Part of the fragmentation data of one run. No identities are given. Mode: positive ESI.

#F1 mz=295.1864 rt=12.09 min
179.143|5
182.985|86
199.252|5
223.086|6
232.848|100
238.232|4
251.036|8
253.284|8
259.316|7
263.315|20
264.725|11
267.240|7
277.303|47
278.299|4

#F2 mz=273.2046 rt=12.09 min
111.050|4
129.078|6
143.064|74
161.033|100
228.071|2
230.211|2
241.163|13

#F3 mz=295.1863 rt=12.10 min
137.103|2
183.061|77
222.948|3
232.872|100
233.937|5
237.189|5
239.154|2
240.208|3
251.276|3
252.194|4
253.178|4
263.254|15
265.160|4
280.270|3

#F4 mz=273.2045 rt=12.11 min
111.094|3
129.154|6
143.050|76
161.049|100
229.124|3
241.197|17

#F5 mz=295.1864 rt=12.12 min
183.143|86
223.194|4
231.795|2
232.882|100
236.205|3
237.258|2
245.250|2
251.123|8
263.294|29
264.283|3
265.158|10
266.202|3
277.274|31
279.201|6

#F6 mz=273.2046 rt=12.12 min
111.054|4
129.046|6
143.057|67
161.043|100
241.211|17
255.304|2

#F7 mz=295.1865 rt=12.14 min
183.048|92
218.927|7
223.135|4
232.884|100
233.968|9
238.207|9
239.141|5
251.069|9
263.300|18
265.198|9
267.161|6
277.313|36
279.222|5
280.259|4

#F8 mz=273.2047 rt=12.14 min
129.123|7
143.119|72
161.131|100
215.252|3
228.254|3
241.250|14

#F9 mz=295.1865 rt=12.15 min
165.202|5
183.032|69
223.066|4
225.163|4
232.896|100
233.864|6
239.301|5
251.077|9
254.210|4
259.155|5
263.276|11
265.124|15
277.300|28
286.765|4

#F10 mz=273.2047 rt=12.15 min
111.036|4
129.046|5
143.063|71
161.061|100
215.129|3
241.114|18

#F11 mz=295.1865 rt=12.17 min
183.033|70
218.890|4
223.066|4
232.879|100
233.873|6
237.247|3
250.869|13
252.136|8
259.244|6
263.263|12
264.222|10
265.186|7
266.186|3
277.272|30

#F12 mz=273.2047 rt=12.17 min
111.055|3
129.151|7
143.057|71
161.061|100
228.098|3
229.157|2
230.180|2
241.197|18
243.141|2
255.296|2

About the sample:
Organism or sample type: Homo sapiens
Mass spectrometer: LTQ Orbitrap Velos (Thermo Scientific)
Material: maternal plasma
Study: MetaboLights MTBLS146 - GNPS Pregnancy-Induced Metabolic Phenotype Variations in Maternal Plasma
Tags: Homo sapiens
Accession: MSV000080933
